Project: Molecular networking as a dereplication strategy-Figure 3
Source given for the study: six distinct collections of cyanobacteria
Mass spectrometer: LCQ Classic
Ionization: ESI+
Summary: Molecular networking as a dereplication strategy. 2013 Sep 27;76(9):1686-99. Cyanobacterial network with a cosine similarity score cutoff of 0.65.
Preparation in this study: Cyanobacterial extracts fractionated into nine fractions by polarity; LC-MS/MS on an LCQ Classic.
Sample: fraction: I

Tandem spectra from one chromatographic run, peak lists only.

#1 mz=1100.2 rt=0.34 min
480.8 / 19
608.8 / 5
687.8 / 31
816.6 / 19
822.3 / 40
1068.3 / 28
1071.9 / 10
1082.3 / 14
1084.3 / 6
1100.5 / 100

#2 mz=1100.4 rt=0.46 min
532.1 / 39
662.1 / 11
708.9 / 9
794.1 / 11
797.8 / 7
798.5 / 8
908.3 / 13
1014.6 / 15
1054.4 / 19
1100.4 / 100

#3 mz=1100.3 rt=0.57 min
351.8 / 5
612.3 / 14
796.2 / 7
816.1 / 19
844.1 / 9
976.2 / 6
1036.2 / 18
1068.4 / 29
1070.6 / 8
1100.6 / 100

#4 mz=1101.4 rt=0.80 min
372.8 / 7
428.7 / 6
587.2 / 6
627.1 / 10
883.7 / 11
891.4 / 5
939.3 / 6
1054.4 / 10
1101.2 / 100
1101.8 / 64

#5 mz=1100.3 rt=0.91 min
439.1 / 3
598.2 / 6
803.5 / 3
820.3 / 3
824.1 / 5
1056.3 / 8
1071.2 / 2
1073.3 / 3
1098.7 / 3
1100.5 / 100

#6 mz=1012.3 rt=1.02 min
525.2 / 6
656.1 / 4
769.4 / 2
771.2 / 2
839.4 / 10
853.4 / 2
869.4 / 2
885.4 / 58
994.3 / 2
1012.4 / 100

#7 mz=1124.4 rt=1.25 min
779.3 / 9
879.3 / 3
981.2 / 5
992.3 / 8
1052.3 / 4
1062.3 / 5
1080.4 / 100
1096.4 / 6
1106.3 / 14
1124.4 / 35

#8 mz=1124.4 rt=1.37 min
779.2 / 4
879.3 / 4
937.1 / 4
992.3 / 6
1025.2 / 4
1062.3 / 4
1080.4 / 100
1096.4 / 8
1106.4 / 14
1124.4 / 25

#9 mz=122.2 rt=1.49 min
99.1 / 1
101.6 / 12
104.9 / 15
109.8 / 4
110.4 / 16
118.9 / 1
122.0 / 100

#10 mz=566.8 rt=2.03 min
276.4 / 65
279.1 / 33
449.9 / 24
475.8 / 20
507.1 / 27
520.9 / 27
534.8 / 27
548.4 / 42
549.1 / 100
555.4 / 53

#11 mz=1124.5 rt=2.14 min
779.2 / 7
881.2 / 4
992.3 / 10
1038.3 / 4
1052.2 / 3
1062.2 / 4
1080.4 / 100
1096.3 / 10
1106.3 / 7
1124.3 / 30

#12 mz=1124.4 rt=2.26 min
779.2 / 8
879.3 / 5
937.2 / 4
981.2 / 3
992.3 / 8
1062.3 / 5
1080.3 / 100
1096.4 / 7
1106.3 / 15
1124.3 / 12

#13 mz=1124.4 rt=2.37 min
779.2 / 6
879.4 / 4
881.3 / 5
981.2 / 4
992.4 / 6
1062.3 / 4
1080.4 / 100
1096.5 / 7
1106.3 / 13
1124.3 / 19

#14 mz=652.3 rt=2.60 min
236.0 / 6
308.9 / 2
372.1 / 2
390.0 / 8
503.2 / 8
521.2 / 100
539.2 / 6
549.2 / 2
634.3 / 13
635.1 / 37

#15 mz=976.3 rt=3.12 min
488.2 / 2
611.1 / 2
625.0 / 4
686.2 / 15
700.2 / 23
829.3 / 3
843.3 / 3
847.2 / 89
861.2 / 100
958.4 / 3

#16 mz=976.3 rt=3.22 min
611.1 / 2
686.2 / 21
829.2 / 2
847.2 / 100
861.3 / 14

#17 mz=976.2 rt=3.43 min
629.2 / 3
668.2 / 4
686.2 / 17
829.3 / 14
847.2 / 100
861.4 / 4

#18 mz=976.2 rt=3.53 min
611.2 / 5
668.2 / 10
686.2 / 13
829.3 / 27
847.2 / 100
861.1 / 3

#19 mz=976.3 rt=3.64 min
611.2 / 4
629.1 / 2
650.3 / 4
668.3 / 11
686.2 / 15
811.2 / 4
829.2 / 35
846.6 / 3
847.2 / 100
861.2 / 3

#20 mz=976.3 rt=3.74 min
488.1 / 3
611.1 / 5
629.2 / 3
650.3 / 2
668.3 / 10
686.2 / 14
829.2 / 41
847.2 / 100

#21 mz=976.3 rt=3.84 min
611.2 / 6
629.2 / 3
668.2 / 11
686.0 / 7
829.2 / 47
847.2 / 100
958.1 / 2

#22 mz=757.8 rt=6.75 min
289.4 / 8
298.5 / 100
320.7 / 11
321.4 / 48
357.6 / 12
358.6 / 17
367.3 / 9
415.1 / 13
428.8 / 25
502.7 / 36

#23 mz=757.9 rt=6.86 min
266.8 / 22
298.4 / 100
321.4 / 24
325.1 / 9
358.5 / 14
381.4 / 12
414.8 / 22
428.8 / 35
502.7 / 44
581.9 / 7

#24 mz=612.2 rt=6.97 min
239.4 / 45
284.7 / 15
354.8 / 34
374.4 / 17
488.3 / 18
517.3 / 24
549.5 / 13
576.1 / 39
578.3 / 17
594.1 / 100

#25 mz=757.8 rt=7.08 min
266.9 / 39
282.7 / 15
298.4 / 100
321.5 / 43
354.9 / 30
358.4 / 35
381.3 / 42
414.7 / 16
428.8 / 50
502.7 / 65

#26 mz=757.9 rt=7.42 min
282.6 / 10
298.5 / 100
307.8 / 8
321.5 / 46
354.8 / 8
358.5 / 32
367.4 / 13
414.6 / 20
428.7 / 41
502.7 / 46

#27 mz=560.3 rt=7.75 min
224.1 / 7
283.9 / 83
284.9 / 10
286.0 / 4
324.8 / 10
340.1 / 6
456.0 / 5
542.2 / 100
543.2 / 39
560.3 / 87

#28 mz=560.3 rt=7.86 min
224.1 / 6
252.0 / 10
283.9 / 80
284.9 / 11
324.9 / 19
352.1 / 9
456.3 / 7
542.2 / 100
543.2 / 28
560.3 / 91

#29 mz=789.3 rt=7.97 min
597.0 / 11
627.2 / 11
645.2 / 30
663.2 / 53
681.1 / 100
699.2 / 98
717.2 / 69
735.2 / 44
753.1 / 43
771.3 / 37

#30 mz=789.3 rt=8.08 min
527.0 / 9
627.1 / 10
645.1 / 18
663.2 / 44
681.2 / 80
699.2 / 100
717.2 / 50
735.2 / 46
753.2 / 62
771.2 / 42
